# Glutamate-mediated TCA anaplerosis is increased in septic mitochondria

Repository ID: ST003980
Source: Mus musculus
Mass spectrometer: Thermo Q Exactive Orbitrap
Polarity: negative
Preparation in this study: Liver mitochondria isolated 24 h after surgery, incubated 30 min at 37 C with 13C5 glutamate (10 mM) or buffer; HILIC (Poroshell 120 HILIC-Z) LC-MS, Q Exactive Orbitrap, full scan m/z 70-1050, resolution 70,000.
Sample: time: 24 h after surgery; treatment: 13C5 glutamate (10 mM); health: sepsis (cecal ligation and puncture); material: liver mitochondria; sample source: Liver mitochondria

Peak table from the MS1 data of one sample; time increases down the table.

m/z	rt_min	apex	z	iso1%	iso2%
116.929	0.77	3.8e6	-	-	-
115.921	0.77	1.4e6	-	-	-
105.020	0.77	1.1e6	-	-	-
88.004	0.77	8.8e5	-	-	-
96.960	0.77	8.0e5	-	-	-
135.030	0.77	4.2e5	-	-	-
116.036	0.77	3.9e5	-	-	-
113.000	0.77	3.2e5	-	-	-
103.004	0.77	2.6e5	-	-	-
179.015	0.79	2.5e6	-	-	-
151.063	0.79	8.5e5	-	-	-
139.000	0.79	7.9e5	-	-	-
161.046	0.79	5.1e5	-	-	-
258.988	0.79	2.4e5	-	-	-
197.809	0.84	3.1e5	-	-	-
160.843	0.84	3.0e5	-	-	-
214.182	0.84	2.5e5	-	-	-
195.812	0.84	2.2e5	-	-	-
202.027	0.86	2.3e6	-	-	-
221.026	0.86	2.1e6	-	-	-
105.038	0.86	8.4e5	-	-	-
207.010	0.86	5.1e5	-	-	-
164.999	0.86	5.0e5	-	-	-
291.990	0.86	4.0e5	1	7	-
256.993	0.86	3.3e5	-	-	-
162.840	0.86	3.2e5	-	-	-
112.052	0.86	2.4e5	-	-	-
192.994	0.86	2.3e5	-	-	-
257.820	0.86	2.3e5	-	-	-
236.993	0.88	3.4e5	1	13	14
174.003	0.88	3.3e5	1	13	15
187.011	0.89	2.6e6	1	5	14
343.038	0.89	1.3e6	1	22	26
329.023	0.89	5.7e5	1	20	26
176.982	0.89	4.1e5	1	9	57
188.011	0.89	3.5e5	1	12	9
172.995	0.89	2.6e5	-	-	-
301.028	0.89	2.5e5	1	22	37
145.099	0.90	2.1e6	-	-	-
159.015	0.90	5.5e5	1	12	19
202.027	0.91	2.3e6	1	19	8
233.000	0.91	3.3e5	-	-	-
283.030	0.92	1.5e6	1	6	3
166.073	0.92	1.3e6	1	5	-
287.111	0.92	9.0e5	-	-	-
162.036	0.92	6.3e5	-	-	-
164.031	0.92	4.1e5	-	-	-
156.044	0.92	3.1e5	-	-	-
313.163	0.92	2.9e5	1	11	-
269.014	0.92	2.7e5	-	-	-
204.047	0.92	2.4e5	-	-	-
253.142	0.92	2.3e5	-	-	-
287.174	0.93	8.9e5	1	14	-
317.184	0.93	4.5e5	1	16	-
323.147	0.93	4.3e5	-	-	-
265.100	0.93	3.9e5	-	-	-
391.221	0.93	2.3e5	1	22	-
216.136	0.94	4.5e6	-	-	-
184.137	0.94	2.0e6	1	6	-
625.188	0.94	7.2e5	1	25	-
344.195	0.94	2.8e5	1	17	-
418.233	0.94	2.6e5	-	-	-
266.173	0.95	5.2e5	1	12	-
298.140	0.95	4.7e5	1	15	-
213.087	0.95	2.8e5	-	-	-
173.105	0.96	3.7e6	1	7	-
227.102	0.96	2.1e6	1	9	-
131.083	0.96	2.0e6	1	6	-
156.991	0.96	1.4e6	-	-	-
140.121	0.96	8.6e5	-	-	-
255.109	0.96	8.5e5	1	7	-
127.002	0.96	7.9e5	-	-	-
266.141	0.96	4.6e5	-	-	-
359.231	0.96	3.5e5	-	-	-
243.076	0.96	3.4e5	-	-	-
120.067	0.96	3.2e5	-	-	-
183.131	0.96	2.6e5	-	-	-
314.135	0.96	2.5e5	-	-	-
232.131	0.97	1.9e6	-	-	-
244.143	0.97	1.2e6	1	11	-
326.171	0.97	3.9e5	1	14	-
358.211	0.97	3.4e5	1	13	-
365.033	0.97	3.3e5	1	12	-
372.227	0.97	3.2e5	1	24	-
303.169	0.97	2.8e5	-	-	-
369.115	0.97	2.5e5	-	-	-
345.216	0.98	7.6e5	1	16	-
331.200	0.98	4.2e5	-	-	-
315.117	0.98	2.8e5	-	-	-
340.164	0.98	2.3e5	-	-	-
212.076	0.99	4.9e6	-	-	-
329.221	0.99	3.1e5	1	16	-
258.183	1.00	3.4e6	-	-	-
301.189	1.00	2.2e5	-	-	-
259.142	1.01	4.4e5	-	-	-
301.164	1.01	4.3e5	1	15	-
242.152	1.01	3.9e5	1	12	-
315.205	1.01	3.5e5	1	15	-
416.253	1.01	3.3e5	-	-	-
246.147	1.02	1.4e6	1	12	-
202.120	1.02	1.1e6	-	-	-
260.137	1.02	1.1e6	1	10	-
273.158	1.02	7.8e5	-	-	-
217.140	1.02	5.1e5	-	-	-
230.127	1.02	3.8e5	-	-	-
198.089	1.02	3.5e5	-	-	-
340.187	1.02	2.1e5	-	-	-
269.127	1.03	2.6e5	-	-	-
326.149	1.03	2.2e5	-	-	-
262.106	1.03	2.2e5	-	-	-
270.158	1.03	2.2e5	-	-	-
274.153	1.04	7.2e5	1	11	-
113.036	1.04	2.4e5	-	-	-
317.148	1.04	2.1e5	-	-	-
225.100	1.05	1.0e6	1	11	-
184.073	1.05	6.6e5	1	8	-
216.100	1.05	4.1e5	1	10	-
303.132	1.05	2.8e5	-	-	-
273.122	1.05	2.2e5	-	-	-
272.174	1.06	1.2e6	1	12	-
347.158	1.06	3.1e5	1	14	-
333.143	1.06	3.0e5	-	-	-
255.111	1.07	4.8e5	-	-	-
276.121	1.07	4.1e5	1	14	-
154.063	1.08	3.1e6	1	7	-
267.147	1.08	5.5e5	1	14	-
287.137	1.08	3.2e5	1	15	-
276.140	1.09	1.2e6	1	11	5
170.058	1.09	6.6e5	-	-	-
246.111	1.09	5.9e5	1	9	-
241.095	1.09	4.5e5	-	-	-
230.116	1.09	3.7e5	-	-	-
290.137	1.09	3.6e5	-	-	-
258.183	1.10	4.8e6	1	12	-
253.132	1.10	7.3e5	1	11	-
202.988	1.10	6.4e5	-	-	-
299.007	1.10	3.0e5	-	-	-
359.016	1.10	2.3e5	-	-	-
308.163	1.11	8.6e5	1	17	-
336.169	1.12	5.9e5	1	15	-
304.146	1.12	2.7e5	-	-	-
212.076	1.13	5.0e6	-	-	-
286.190	1.14	2.0e6	1	13	-
212.105	1.19	2.5e5	-	-	-
189.068	1.20	6.4e5	1	9	-
249.979	1.22	2.1e5	-	-	-
181.010	1.25	1.0e6	1	4	10
155.083	1.25	2.4e5	-	-	-
279.159	1.26	2.2e5	-	-	-
274.142	1.29	2.4e6	1	12	-
179.015	1.30	1.2e6	1	4	-
221.026	1.30	1.1e6	1	7	-
258.147	1.30	4.0e5	1	12	-
240.971	1.30	3.7e5	-	-	-
242.967	1.30	2.2e5	1	13	54
226.121	1.31	6.8e5	1	11	-
292.168	1.31	4.9e5	1	16	-
320.174	1.32	2.6e5	1	15	-
302.148	1.33	1.6e6	1	11	-
260.126	1.33	1.1e6	1	11	-
131.047	1.33	8.9e5	-	-	-
242.116	1.33	5.0e5	1	11	-
104.036	1.34	1.6e6	1	7	-
302.102	1.35	8.5e5	-	-	-
258.072	1.35	3.1e5	-	-	-
398.122	1.35	2.5e5	-	-	-
361.139	1.36	3.1e6	1	10	-
388.150	1.36	2.0e6	1	12	-
113.036	1.36	9.4e5	-	-	-
331.129	1.36	9.1e5	1	9	-
239.018	1.36	8.8e5	1	6	11
74.025	1.36	8.2e5	-	-	-
573.222	1.36	6.0e5	1	22	-
292.073	1.36	2.9e5	-	-	-
471.154	1.37	1.7e6	1	15	-
134.046	1.37	6.5e5	-	-	-
272.088	1.37	3.5e5	-	-	-
659.269	1.37	2.8e5	-	-	-
334.127	1.37	2.3e5	-	-	-
299.098	1.37	2.2e5	-	-	-
618.243	1.37	2.2e5	-	-	-
202.084	1.38	4.9e6	1	7	-
104.036	1.38	3.9e6	1	3	-
402.166	1.38	3.4e6	1	13	-
161.057	1.38	2.8e6	1	5	-
88.041	1.38	2.5e6	1	3	-
127.052	1.38	2.3e6	1	6	-
381.112	1.38	1.9e6	1	10	3
128.036	1.38	1.2e6	1	5	-
345.144	1.38	8.5e5	1	14	-
288.132	1.38	7.6e5	1	10	-
184.073	1.38	4.2e5	-	-	-
432.177	1.38	2.9e5	-	-	-
418.161	1.38	2.8e5	-	-	-
113.072	1.38	2.8e5	-	-	-
459.188	1.38	2.5e5	-	-	-
236.079	1.38	2.3e5	-	-	-
313.114	1.38	2.3e5	-	-	-
270.122	1.38	2.2e5	-	-	-
152.996	1.38	2.2e5	-	-	-
191.068	1.39	4.5e6	1	6	-
332.170	1.39	7.1e5	1	11	-
284.100	1.39	5.6e5	1	17	-
188.068	1.39	4.7e5	-	-	-
291.144	1.39	4.1e5	-	-	-
79.958	1.39	3.9e5	-	-	-
198.089	1.39	2.9e5	-	-	-
473.204	1.39	2.7e5	-	-	-
418.196	1.39	2.4e5	-	-	-
259.106	1.40	2.5e6	1	9	-
218.079	1.40	1.7e6	1	7	-
375.155	1.40	1.2e6	1	12	-
325.126	1.40	1.2e6	1	11	-
186.101	1.40	1.0e6	1	7	-
305.159	1.40	8.0e5	1	11	-
346.186	1.40	3.7e5	-	-	-
286.103	1.40	2.9e5	-	-	-
246.122	1.40	2.8e5	-	-	-
268.105	1.40	2.7e5	-	-	-
298.115	1.41	1.8e6	1	9	-
273.122	1.41	1.8e6	1	11	-
239.078	1.41	4.3e5	-	-	-
101.072	1.41	3.9e5	-	-	-
115.088	1.41	3.1e5	-	-	-
245.090	1.41	2.5e5	-	-	-
274.142	1.42	3.6e6	1	10	-
179.057	1.42	2.5e6	-	-	-
369.153	1.42	8.8e5	1	14	-
201.089	1.42	8.4e5	-	-	-
355.137	1.42	5.6e5	1	13	-
264.110	1.42	4.6e5	-	-	-
113.025	1.42	4.6e5	-	-	-
215.034	1.42	4.0e5	-	-	-
480.186	1.42	2.4e5	-	-	-
376.197	1.42	2.3e5	-	-	-
246.110	1.43	3.7e6	1	9	-
339.142	1.43	1.3e6	1	13	-
426.163	1.43	5.2e5	-	-	-
192.088	1.43	3.6e5	-	-	-
219.099	1.44	2.4e6	-	-	-
563.185	1.44	7.8e5	-	-	-
503.164	1.44	7.0e5	-	-	-
185.094	1.44	2.8e5	-	-	-
517.191	1.45	5.3e6	-	-	-
507.197	1.45	3.4e6	1	15	-
501.195	1.45	3.3e6	-	-	-
466.125	1.45	3.2e6	-	-	-
561.217	1.45	2.9e6	1	25	-
473.164	1.45	2.2e6	-	-	-
430.158	1.45	1.8e6	-	-	-
556.167	1.45	1.6e6	-	-	-
433.122	1.45	1.4e6	-	-	-
503.175	1.45	1.1e6	-	-	-
502.179	1.45	1.1e6	-	-	-
574.212	1.45	1.1e6	-	-	-
600.301	1.45	8.6e5	-	-	-
533.185	1.45	8.6e5	-	-	-
415.111	1.45	7.9e5	-	-	-
845.276	1.45	7.4e5	-	-	-
416.142	1.45	6.6e5	-	-	-
71.013	1.45	5.8e5	-	-	-
562.201	1.45	5.0e5	-	-	-
118.051	1.45	4.4e5	-	-	-
496.180	1.45	4.1e5	-	-	-
456.174	1.46	1.2e6	-	-	-
342.118	1.47	1.5e6	-	-	-
445.158	1.47	1.1e6	1	22	-
113.024	1.47	9.3e5	-	-	-
431.142	1.47	9.2e5	-	-	-
681.210	1.47	8.3e5	1	28	-
339.094	1.47	5.4e5	-	-	-
340.257	1.47	2.7e5	-	-	-
119.034	1.48	2.8e6	-	-	-
388.111	1.48	1.3e6	-	-	-
101.024	1.48	8.3e5	-	-	-
488.164	1.48	6.8e5	-	-	-
85.280	1.48	6.1e5	-	-	-
76.251	1.48	5.5e5	-	-	-
501.220	1.48	5.4e5	-	-	-
430.122	1.48	5.1e5	-	-	-
464.143	1.48	3.4e5	-	-	-
683.702	1.48	2.2e5	-	-	-
417.126	1.49	4.2e6	1	14	-
76.139	1.49	3.2e6	-	-	-
119.034	1.49	2.6e6	-	-	-
684.199	1.49	1.9e6	1	24	-
71.013	1.49	1.9e6	-	-	-
429.127	1.49	1.5e6	-	-	-
113.930	1.49	1.3e6	-	-	-
729.230	1.49	1.2e6	-	-	-
170.809	1.49	1.1e6	-	-	-
82.586	1.49	9.2e5	-	-	-
443.142	1.49	6.4e5	-	-	-
445.121	1.49	5.3e5	-	-	-
114.042	1.49	4.9e5	-	-	-
384.116	1.49	4.4e5	-	-	-
441.127	1.49	3.7e5	-	-	-
117.124	1.49	3.6e5	-	-	-
521.174	1.49	3.4e5	-	-	-
435.093	1.49	3.3e5	-	-	-
101.021	1.49	3.1e5	-	-	-
171.060	1.49	2.5e5	-	-	-
82.697	1.49	2.2e5	-	-	-
179.056	1.50	2.8e6	1	6	-
101.024	1.50	1.0e6	-	-	-
113.024	1.50	9.4e5	-	-	-
469.133	1.50	4.9e5	-	-	-
459.137	1.50	3.3e5	-	-	-
239.078	1.50	3.2e5	-	-	-
342.953	1.50	2.3e5	-	-	-
513.196	1.50	2.2e5	-	-	-
221.067	1.51	3.3e6	1	10	-
85.279	1.51	1.1e6	-	-	-
100.285	1.51	2.7e5	-	-	-
682.750	1.51	2.6e5	-	-	-
401.121	1.52	1.9e6	-	-	-
71.014	1.52	1.1e6	-	-	-
341.085	1.52	5.3e5	-	-	-
157.124	1.52	2.3e5	-	-	-
203.104	1.53	5.8e5	-	-	-
253.094	1.53	5.3e5	-	-	-
341.277	1.53	3.9e5	-	-	-
532.209	1.53	3.8e5	-	-	-
730.233	1.53	3.4e5	-	-	-
518.194	1.53	3.4e5	-	-	-
1029.343	1.53	2.8e5	-	-	-
341.076	1.53	2.7e5	-	-	-
101.025	1.54	1.3e6	-	-	-
161.046	1.54	1.0e6	-	-	-
113.025	1.54	8.9e5	-	-	-
87.045	1.54	7.8e5	-	-	-
156.013	1.54	7.4e5	-	-	-
79.957	1.54	7.3e5	-	-	-
113.930	1.54	6.7e5	-	-	-
87.009	1.54	6.5e5	-	-	-
572.233	1.54	5.7e5	-	-	-
586.248	1.54	5.6e5	-	-	-
546.225	1.54	3.8e5	-	-	-
117.020	1.54	3.2e5	-	-	-
208.056	1.54	2.8e5	-	-	-
175.073	1.54	2.8e5	-	-	-
208.060	1.55	1.1e6	-	-	-
99.147	1.55	1.0e6	-	-	-
719.202	1.55	9.3e5	1	41	35
75.009	1.55	9.2e5	-	-	-
105.038	1.55	8.8e5	-	-	-
208.059	1.55	6.0e5	-	-	-
527.211	1.55	5.4e5	-	-	-
143.035	1.55	4.6e5	-	-	-
515.127	1.55	4.0e5	-	-	-
137.548	1.55	3.6e5	-	-	-
124.008	1.55	3.6e5	-	-	-
159.078	1.55	3.0e5	-	-	-
588.227	1.55	2.5e5	-	-	-
474.167	1.55	2.5e5	-	-	-
114.042	1.55	2.5e5	-	-	-
89.024	1.56	1.1e6	-	-	-
543.206	1.56	3.5e5	-	-	-
99.259	1.56	3.3e5	-	-	-
85.030	1.56	3.1e5	-	-	-
788.266	1.56	2.8e5	-	-	-
545.222	1.57	1.6e6	-	-	-
101.025	1.57	1.3e6	-	-	-
210.070	1.57	1.1e6	-	-	-
401.153	1.57	2.2e5	-	-	-
99.147	1.58	1.2e6	-	-	-
79.957	1.58	1.1e6	-	-	-
79.957	1.58	1.0e6	-	-	-
429.156	1.58	7.9e5	-	-	-
560.240	1.58	3.0e5	-	-	-
472.180	1.58	2.8e5	-	-	-
214.049	1.58	2.4e5	-	-	-
274.142	1.58	2.2e5	-	-	-
800.303	1.58	2.1e5	-	-	-
221.067	1.58	2.1e6	-	-	-
452.136	1.58	1.4e6	-	-	-
802.282	1.58	3.4e5	-	-	-
829.292	1.58	2.9e5	-	-	-
518.194	1.58	2.9e5	-	-	-
205.084	1.58	2.5e5	-	-	-
341.173	1.58	2.5e5	-	-	-
609.191	1.59	1.4e6	1	28	-
209.065	1.59	1.2e6	-	-	-
267.074	1.59	1.2e6	-	-	-
458.189	1.59	1.1e6	-	-	-
515.211	1.59	8.8e5	1	24	-
113.025	1.59	7.4e5	-	-	-
161.046	1.59	6.6e5	-	-	-
71.013	1.59	4.9e5	-	-	-
243.063	1.59	4.4e5	-	-	-
445.121	1.59	2.9e5	-	-	-
73.030	1.59	2.5e5	-	-	-
585.180	1.59	2.2e5	-	-	-
550.165	1.60	1.5e6	-	-	-
119.035	1.60	1.0e6	-	-	-
103.040	1.60	8.4e5	-	-	-
341.136	1.60	3.0e5	-	-	-
951.300	1.60	2.9e5	-	-	-
126.031	1.60	2.6e5	-	-	-
388.129	1.60	2.5e5	-	-	-
